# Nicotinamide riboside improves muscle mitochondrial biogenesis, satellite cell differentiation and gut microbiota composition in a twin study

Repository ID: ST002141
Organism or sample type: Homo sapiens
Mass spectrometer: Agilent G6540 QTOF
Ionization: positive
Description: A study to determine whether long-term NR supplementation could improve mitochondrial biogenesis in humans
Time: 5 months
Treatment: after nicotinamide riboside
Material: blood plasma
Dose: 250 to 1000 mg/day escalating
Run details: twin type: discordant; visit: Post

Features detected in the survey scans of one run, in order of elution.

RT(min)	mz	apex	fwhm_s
2.16	337.274	5.4e2	7
2.16	577.208	5.1e2	5
2.17	357.687	1.4e3	4
2.17	224.129	6.8e2	11
2.17	114.091	6.1e2	6
2.17	440.381	5.9e2	13
2.17	111.055	5.8e2	8
2.17	544.341	4.6e2	7
2.17	999.542	4.6e2	4
2.18	697.337	1.6e3	4
2.18	143.118	1.3e3	6
2.18	210.161	5.7e2	11
2.18	378.331	5.0e2	8
2.18	372.276	4.9e2	13
2.18	584.266	4.6e2	7
2.18	234.097	4.6e2	5
2.18	196.145	4.6e2	13
2.18	369.346	4.2e2	9
2.19	931.576	9.5e2	4
2.19	214.143	7.3e2	6
2.19	679.511	5.2e2	8
2.19	546.349	4.9e2	5
2.19	197.128	4.7e2	7
2.19	294.253	4.4e2	12
2.19	538.534	4.0e2	4
2.19	185.164	3.9e2	4
2.20	337.143	9.5e2	17
2.20	907.578	6.7e2	3
2.20	150.127	4.8e2	18
2.20	213.143	4.8e2	5
2.20	665.460	4.4e2	15
2.20	365.348	4.0e2	4
2.21	245.187	1.4e3	5
2.21	492.248	8.7e2	4
2.21	266.223	8.6e2	20
2.21	806.572	6.5e2	3
2.21	316.323	6.4e2	7
2.21	139.050	5.7e2	5
2.21	359.125	5.6e2	6
2.21	157.170	5.3e2	5
2.21	436.281	4.5e2	4
2.22	498.257	1.1e3	6
2.22	391.341	8.4e2	4
2.22	351.329	6.2e2	24
2.22	318.182	6.0e2	3
2.22	312.161	5.2e2	8
2.23	230.140	6.1e2	4
2.23	288.227	5.7e2	8
2.23	422.348	5.5e2	20
2.23	672.524	4.7e2	44
2.24	272.233	7.3e2	10
2.24	282.279	6.3e2	9
2.24	585.479	5.4e2	6
2.24	280.238	4.5e2	26
2.24	325.200	4.0e2	12
2.25	452.277	2.6e3	4
2.25	271.091	2.0e3	4
2.25	391.284	6.5e2	33
2.25	199.128	5.8e2	10
2.25	214.182	4.9e2	4
2.25	131.162	4.8e2	6
2.25	211.144	4.4e2	6
2.26	474.258	7.9e2	5
2.26	159.064	5.2e2	2
2.26	85.028	4.0e2	4
2.27	680.341	1.5e3	5
2.27	482.326	1.2e3	4
2.27	658.358	1.0e3	3
2.27	409.371	6.8e2	39
2.27	242.224	5.0e2	9
2.27	193.143	4.7e2	3
2.27	89.060	4.6e2	2
2.27	601.471	4.5e2	33
2.27	453.341	4.5e2	13
2.27	156.111	4.2e2	7
2.27	410.353	4.0e2	3
2.28	453.280	7.5e2	4
2.28	498.397	4.1e2	10
2.29	296.150	1.9e3	5
2.29	299.140	1.5e3	6
2.29	90.091	9.1e2	5
2.29	145.985	7.4e2	3
2.29	190.143	4.7e2	7
2.29	105.042	3.8e2	4
2.30	182.092	8.7e2	3
2.30	584.261	5.5e2	14
2.30	251.155	5.0e2	13
2.30	290.284	4.7e2	6
2.30	234.095	4.5e2	4
2.30	206.191	4.2e2	12
2.30	440.357	4.1e2	4
2.30	174.123	4.0e2	6
2.30	786.604	3.9e2	10
2.31	336.318	1.0e3	6
2.31	365.345	6.1e2	17
2.32	257.222	6.4e2	13
2.32	358.096	5.5e2	18
2.32	538.540	4.8e2	25
2.32	544.337	4.1e2	12
2.33	288.290	1.9e3	98
2.33	688.520	5.7e2	24
2.34	285.301	7.8e2	4
2.34	565.566	7.0e2	53
2.34	382.378	5.4e2	19
2.34	157.170	4.3e2	31
2.34	532.437	4.2e2	7
2.34	111.092	4.1e2	10
2.35	250.146	8.2e2	2
2.35	116.081	5.9e2	4
2.35	208.169	4.1e2	10
2.36	537.535	1.1e3	97
2.36	484.301	9.1e2	7
2.36	158.963	5.6e2	10
2.36	665.459	4.4e2	4
2.36	162.128	4.3e2	7
2.36	716.552	3.8e2	7
2.37	262.253	4.8e2	14
2.37	111.056	4.0e2	6
2.37	214.182	3.9e2	7
2.38	521.272	6.0e2	4
2.38	334.303	4.1e2	9
2.39	378.325	7.1e2	15
2.39	229.198	5.8e2	28
2.39	364.303	5.6e2	5
2.40	155.082	1.3e3	4
2.40	347.316	5.8e2	4
2.40	158.068	4.4e2	15
2.41	194.118	2.1e3	90
2.41	117.138	4.0e2	2
2.41	422.347	3.8e2	8
2.43	172.097	5.4e2	12
2.43	148.112	4.0e2	11
2.44	381.340	6.9e2	25
2.44	155.117	4.7e2	9
2.44	385.350	4.2e2	12
2.45	304.130	9.3e2	4
2.45	195.148	6.9e2	19
2.45	242.223	6.4e2	13
2.46	663.454	2.2e3	106
2.46	239.147	7.5e2	13
2.46	227.155	6.1e2	8
2.46	282.277	5.9e2	3
2.46	256.176	5.7e2	4
2.46	358.095	5.4e2	6
2.46	760.582	5.0e2	20
2.47	326.145	1.1e3	4
2.47	162.129	5.2e2	7
2.48	171.149	7.0e2	10
2.48	391.342	6.9e2	5
2.48	243.207	4.6e2	24
2.48	388.258	4.6e2	9
2.52	488.297	1.0e3	6
2.52	316.321	6.7e2	22
2.52	466.317	6.6e2	5
2.52	119.089	4.8e2	18
2.52	222.112	4.4e2	15
2.53	448.306	1.0e3	7
2.53	181.133	6.5e2	8
2.53	484.405	5.7e2	10
2.53	430.296	5.7e2	6
2.53	224.129	4.3e2	6
2.54	363.310	9.4e2	5
2.54	309.298	5.0e2	23
2.54	142.096	4.9e2	19
2.54	59.060	4.7e2	11
2.55	339.345	1.6e3	97
2.55	141.102	4.3e2	6
2.55	675.674	4.0e2	5
2.56	260.149	2.5e3	6
2.56	396.359	4.3e2	6
2.57	333.302	6.2e2	10
2.57	255.098	5.7e2	2
2.57	679.512	5.0e2	61
2.57	174.125	4.1e2	17
2.58	707.491	7.4e2	34
2.58	156.113	5.7e2	10
2.58	114.128	5.4e2	3
2.59	64.016	2.1e3	24
2.59	259.014	1.1e3	5
2.59	336.315	9.9e2	31
2.59	358.092	7.7e2	6
2.59	167.154	6.0e2	5
2.59	300.042	4.7e2	4
2.59	406.328	4.4e2	9
2.59	302.200	4.1e2	9
2.60	170.129	4.1e2	5
2.60	364.308	4.1e2	5
2.61	190.051	1.8e3	4
2.61	364.341	1.7e3	76
2.61	311.314	1.2e3	21
2.61	285.298	8.8e2	11
2.61	312.157	6.3e2	12
2.61	80.947	3.8e2	4
2.62	377.326	1.3e3	12
2.62	139.123	1.2e3	30
2.62	282.279	8.4e2	20
2.62	337.144	7.2e2	17
2.62	213.144	6.6e2	6
2.62	89.060	5.7e2	13
2.62	105.042	5.5e2	7
2.62	197.127	5.0e2	6
2.62	172.133	5.0e2	5
2.62	150.127	4.4e2	5
2.62	288.231	4.0e2	5
2.63	527.438	1.1e3	7
2.63	239.150	7.4e2	9
2.63	386.124	6.3e2	31
2.64	333.298	6.7e2	3
2.64	372.273	5.2e2	8
2.64	211.143	4.3e2	4
2.65	146.117	2.4e3	6
2.65	665.459	4.0e2	9
2.66	174.997	6.2e2	5
2.66	229.196	5.7e2	29
2.66	251.184	4.8e2	6
2.66	290.285	4.4e2	10
2.66	422.347	4.3e2	34
2.67	105.954	1.4e3	80
2.67	231.084	8.7e2	4
2.67	358.092	7.9e2	15
2.67	396.357	3.9e2	5
2.68	151.096	2.4e3	97
2.68	209.102	1.1e3	4
2.68	359.123	8.2e2	40
2.68	440.382	4.8e2	8
2.68	226.126	3.9e2	4
2.69	382.378	7.5e2	14
2.69	300.142	6.2e2	6
2.69	385.349	4.7e2	12
2.69	334.305	4.2e2	6
2.70	299.140	1.6e3	7
2.70	615.483	5.7e2	9
2.70	601.469	5.4e2	17
2.70	210.160	5.2e2	10
2.71	276.194	1.1e3	10
2.71	263.108	6.8e2	7
2.71	436.184	3.9e2	4
2.72	350.326	2.1e3	108
2.72	806.571	4.1e2	5
2.72	126.110	3.9e2	12
2.73	660.374	1.1e3	5
2.73	234.222	7.3e2	4
2.73	378.326	7.1e2	31
2.73	428.333	7.1e2	4
2.73	274.017	5.9e2	11
2.74	244.191	1.1e3	34
2.74	239.149	1.0e3	14
2.74	682.356	9.5e2	4
2.74	425.366	9.2e2	24
2.74	557.445	8.9e2	10
2.74	484.340	8.3e2	5
2.74	139.049	7.6e2	7
2.74	628.499	7.0e2	20
2.74	454.375	6.4e2	10
2.74	192.102	5.6e2	4
2.74	354.339	4.6e2	6
2.74	145.076	4.0e2	3
2.75	380.337	2.2e3	133
2.75	615.488	6.8e2	43
2.75	203.064	6.7e2	33
2.75	251.157	5.1e2	10
2.75	185.165	4.6e2	7
2.76	322.284	7.6e2	15
2.76	782.564	5.2e2	13
2.76	352.324	5.1e2	15
2.77	227.173	1.7e3	16
2.77	122.081	1.3e3	18
2.77	242.221	7.0e2	5
2.77	538.537	4.9e2	26
2.78	224.129	1.2e3	5
2.78	318.191	8.9e2	6
2.78	90.935	6.0e2	43
2.78	195.185	5.0e2	26
2.78	659.515	4.8e2	21
2.78	137.045	4.5e2	5
2.78	213.144	4.0e2	5
2.79	272.231	5.7e2	3
2.80	490.208	4.9e2	4
2.80	651.534	4.8e2	4
2.80	198.158	4.2e2	10
2.81	300.200	5.7e2	6
2.81	340.352	4.7e2	11
2.81	239.146	4.6e2	7
2.81	111.055	4.3e2	4
2.81	354.334	4.1e2	7
2.82	146.117	1.8e3	5
2.82	158.118	1.3e3	6
2.82	312.328	7.8e2	7
2.82	409.372	7.3e2	27
2.82	210.161	5.6e2	14
2.82	237.233	5.5e2	10
2.83	627.535	2.0e3	6
2.83	193.143	6.8e2	6
2.83	158.068	6.7e2	18
2.83	391.287	5.9e2	7
2.83	289.293	5.1e2	8
2.83	887.564	3.9e2	4
2.84	428.337	8.2e2	23
2.84	272.235	4.3e2	10
2.84	309.297	3.9e2	5
2.84	222.113	3.8e2	6
2.85	909.548	1.3e3	6
2.85	144.102	9.1e2	6
2.85	167.074	8.1e2	4
2.85	255.207	5.5e2	6
2.85	139.050	5.2e2	20
2.85	265.116	5.1e2	16
2.85	708.498	5.0e2	12
2.85	251.183	4.3e2	9
2.85	907.528	4.2e2	14
2.86	243.133	6.7e2	21
2.86	440.384	4.6e2	6
2.86	665.461	4.5e2	23
2.86	119.089	4.4e2	6
2.86	256.173	4.3e2	10
2.86	123.055	3.9e2	14
2.87	157.170	5.0e2	18
2.88	625.519	5.7e2	9
2.88	208.169	4.8e2	5
2.88	185.126	4.2e2	7
2.89	199.131	7.1e2	27
2.89	142.097	5.8e2	16
2.89	672.523	4.7e2	12
2.90	623.504	6.8e2	6
2.90	359.128	5.5e2	8
2.90	76.076	5.2e2	5
2.90	277.197	5.1e2	12
2.90	675.676	4.5e2	29
2.90	173.128	4.2e2	18
2.91	114.055	1.3e3	4
2.91	453.398	9.1e2	23
2.91	628.500	6.3e2	9
2.91	601.474	5.0e2	6
2.91	325.202	4.7e2	14
2.92	382.377	7.7e2	5
2.92	195.148	6.0e2	11
2.93	171.149	5.5e2	17
2.93	624.504	4.3e2	7
2.93	234.095	4.2e2	11
2.93	372.274	4.1e2	16
2.94	226.179	8.7e2	20
2.94	363.310	7.4e2	18
2.95	483.409	1.4e3	27
2.95	599.504	1.2e3	5
2.95	428.383	6.8e2	41
2.95	114.091	5.9e2	4
2.95	82.029	4.0e2	6
2.96	881.517	5.7e2	5
2.97	333.300	7.9e2	22
2.97	408.331	4.7e2	18
2.97	364.139	4.5e2	4
2.97	244.264	3.9e2	5
2.99	391.284	5.2e2	14
3.00	601.468	4.4e2	7
3.01	382.380	8.0e2	6
3.01	257.224	6.2e2	7
3.01	365.344	5.3e2	35
3.01	396.357	5.0e2	12
3.01	156.113	4.7e2	22
3.01	288.088	3.9e2	6
3.02	114.060	1.1e3	6
3.03	231.170	9.1e2	7
3.03	290.286	5.8e2	5
3.03	162.127	5.4e2	7
3.03	300.206	4.9e2	4
3.03	155.118	4.8e2	6
3.03	213.139	4.0e2	7
3.04	316.322	4.9e2	31
3.04	708.494	4.7e2	10
3.04	111.091	4.1e2	21
3.04	147.056	4.0e2	9
3.05	358.092	7.5e2	7
3.05	266.224	7.3e2	7
3.05	513.415	7.1e2	10
3.05	319.285	4.7e2	23
3.07	384.347	1.3e3	18
3.07	601.515	5.1e2	8
3.07	498.397	4.6e2	7
3.07	265.115	4.5e2	9
3.07	279.158	3.9e2	6
3.08	150.112	1.4e3	5
3.08	312.324	9.2e2	15
3.08	262.253	7.0e2	8
3.08	242.222	6.1e2	24
3.08	133.075	6.0e2	9
3.08	301.118	4.6e2	4
3.08	312.160	4.5e2	15
3.08	746.557	3.9e2	12
3.09	243.288	1.1e3	26
3.09	496.341	7.7e2	19
3.09	226.184	6.1e2	6
3.09	688.523	4.2e2	20
3.10	603.534	9.9e2	7
3.10	702.537	8.1e2	27
3.10	615.485	5.5e2	12
3.10	672.525	5.4e2	12
3.10	119.089	4.9e2	14
3.10	174.126	4.8e2	20
3.10	193.142	4.8e2	6
3.10	309.295	4.7e2	18
